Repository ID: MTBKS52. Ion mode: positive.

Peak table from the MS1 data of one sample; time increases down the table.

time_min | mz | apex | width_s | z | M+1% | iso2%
15.85 | 443.318 | 1.7e1 | 6 | - | - | -
15.85 | 505.260 | 1.6e1 | 6 | - | - | -
15.85 | 619.426 | 1.5e1 | 10 | - | - | -
15.85 | 712.636 | 1.5e1 | 4 | - | - | -
15.86 | 578.561 | 7.3e1 | 20 | - | - | -
15.86 | 595.595 | 4.1e1 | 6 | - | - | -
15.86 | 628.555 | 3.2e1 | 5 | - | - | -
15.86 | 580.568 | 6.3e1 | 3 | - | - | -
15.86 | 182.964 | 4.3e1 | 4 | - | - | -
15.86 | 579.555 | 3.5e1 | 5 | - | - | -
15.86 | 633.610 | 3.5e1 | 4 | - | - | -
15.87 | 566.566 | 7.1e1 | 5 | - | - | -
15.87 | 143.960 | 6.0e1 | 7 | - | - | -
15.87 | 604.565 | 5.8e1 | 7 | - | - | -
15.87 | 534.498 | 4.1e1 | 6 | - | - | -
15.87 | 182.191 | 2.8e1 | 14 | - | - | -
15.87 | 629.561 | 2.5e1 | 4 | - | - | -
15.87 | 284.913 | 2.4e1 | 3 | - | - | -
15.87 | 587.520 | 2.4e1 | 4 | - | - | -
15.87 | 492.445 | 1.8e1 | 6 | - | - | -
15.88 | 618.582 | 5.6e1 | 4 | - | - | -
15.88 | 596.600 | 4.7e1 | 3 | - | - | -
15.88 | 658.620 | 4.2e1 | 5 | - | - | -
15.88 | 498.499 | 2.9e1 | 6 | - | - | -
15.88 | 561.505 | 2.7e1 | 7 | - | - | -
15.88 | 145.956 | 2.6e1 | 4 | - | - | -
15.88 | 689.674 | 2.1e1 | 5 | - | - | -
15.88 | 165.988 | 1.5e1 | 11 | - | - | -
15.89 | 504.452 | 1.9e1 | 9 | - | - | -
15.90 | 634.613 | 5.6e1 | 11 | - | - | -
15.90 | 644.609 | 3.3e1 | 2 | - | - | -
15.90 | 537.522 | 2.9e1 | 8 | - | - | -
15.90 | 679.679 | 2.3e1 | 3 | - | - | -
15.91 | 577.543 | 3.8e1 | 11 | - | - | -
15.91 | 690.679 | 3.8e1 | 9 | - | - | -
15.91 | 623.618 | 3.4e1 | 3 | - | - | -
15.91 | 665.658 | 2.2e1 | 5 | - | - | -
15.91 | 683.604 | 1.6e1 | 4 | - | - | -
15.91 | 557.472 | 1.4e1 | 6 | - | - | -
15.91 | 635.607 | 4.2e1 | 9 | - | - | -
15.91 | 553.544 | 3.2e1 | 4 | - | - | -
15.91 | 645.599 | 3.0e1 | 4 | - | - | -
15.91 | 589.539 | 2.9e1 | 6 | - | - | -
15.91 | 927.222 | 2.6e1 | 6 | - | - | -
15.92 | 141.986 | 4.0e1 | 4 | - | - | -
15.92 | 617.404 | 3.0e1 | 3 | - | - | -
15.92 | 655.562 | 1.4e1 | 4 | - | - | -
15.93 | 622.622 | 6.4e1 | 11 | - | - | -
15.93 | 536.516 | 5.5e1 | 21 | - | - | -
15.93 | 507.271 | 4.4e1 | 4 | - | - | -
15.93 | 619.583 | 3.9e1 | 8 | - | - | -
15.93 | 546.499 | 3.1e1 | 5 | - | - | -
15.93 | 145.953 | 2.6e1 | 3 | - | - | -
15.93 | 654.600 | 2.6e1 | 8 | - | - | -
15.93 | 760.583 | 1.8e1 | 5 | - | - | -
15.94 | 550.529 | 6.5e1 | 9 | - | - | -
15.94 | 582.590 | 5.9e1 | 10 | - | - | -
15.94 | 554.560 | 5.9e1 | 4 | - | - | -
15.94 | 632.599 | 5.6e1 | 20 | - | - | -
15.94 | 602.553 | 5.1e1 | 10 | - | - | -
15.94 | 648.631 | 5.1e1 | 12 | - | - | -
15.94 | 607.581 | 4.7e1 | 5 | - | - | -
15.94 | 660.632 | 4.7e1 | 10 | - | - | -
15.94 | 526.531 | 3.8e1 | 9 | - | - | -
15.95 | 624.633 | 6.1e1 | 7 | - | - | -
15.95 | 380.204 | 4.9e1 | 3 | - | - | -
15.95 | 686.647 | 3.1e1 | 10 | - | - | -
15.95 | 339.187 | 2.2e1 | 3 | - | - | -
15.95 | 100.009 | 1.4e1 | 4 | - | - | -
15.96 | 552.535 | 6.0e1 | 5 | - | - | -
15.96 | 243.887 | 4.3e1 | 8 | - | - | -
15.96 | 560.514 | 4.3e1 | 24 | - | - | -
15.96 | 605.570 | 4.2e1 | 4 | - | - | -
15.96 | 672.632 | 3.1e1 | 12 | - | - | -
15.96 | 357.262 | 2.7e1 | 13 | - | - | -
15.96 | 698.638 | 2.4e1 | 9 | - | - | -
15.96 | 629.571 | 2.1e1 | 3 | - | - | -
15.96 | 599.396 | 2.1e1 | 4 | - | - | -
15.96 | 693.664 | 1.7e1 | 4 | - | - | -
15.96 | 932.633 | 1.4e1 | 6 | - | - | -
15.97 | 576.545 | 6.0e1 | 9 | - | - | -
15.97 | 670.628 | 3.2e1 | 4 | - | - | -
15.97 | 545.470 | 1.8e1 | 10 | - | - | -
15.97 | 552.540 | 6.9e1 | 17 | - | - | -
15.97 | 634.622 | 5.7e1 | 2 | - | - | -
15.97 | 650.650 | 4.9e1 | 5 | - | - | -
15.97 | 520.478 | 3.8e1 | 5 | - | - | -
15.97 | 591.562 | 3.6e1 | 6 | - | - | -
15.97 | 561.514 | 3.5e1 | 2 | - | - | -
15.97 | 547.500 | 2.8e1 | 3 | - | - | -
15.97 | 671.595 | 2.0e1 | 5 | - | - | -
15.98 | 579.556 | 5.3e1 | 3 | - | - | -
15.98 | 140.993 | 4.5e1 | 7 | - | - | -
15.98 | 674.643 | 3.6e1 | 8 | - | - | -
15.98 | 656.588 | 3.5e1 | 6 | - | - | -
15.98 | 569.566 | 3.0e1 | 3 | - | - | -
15.98 | 583.596 | 2.7e1 | 6 | - | - | -
15.98 | 555.552 | 2.5e1 | 7 | - | - | -
15.98 | 494.467 | 2.4e1 | 3 | - | - | -
15.98 | 625.652 | 1.9e1 | 5 | - | - | -
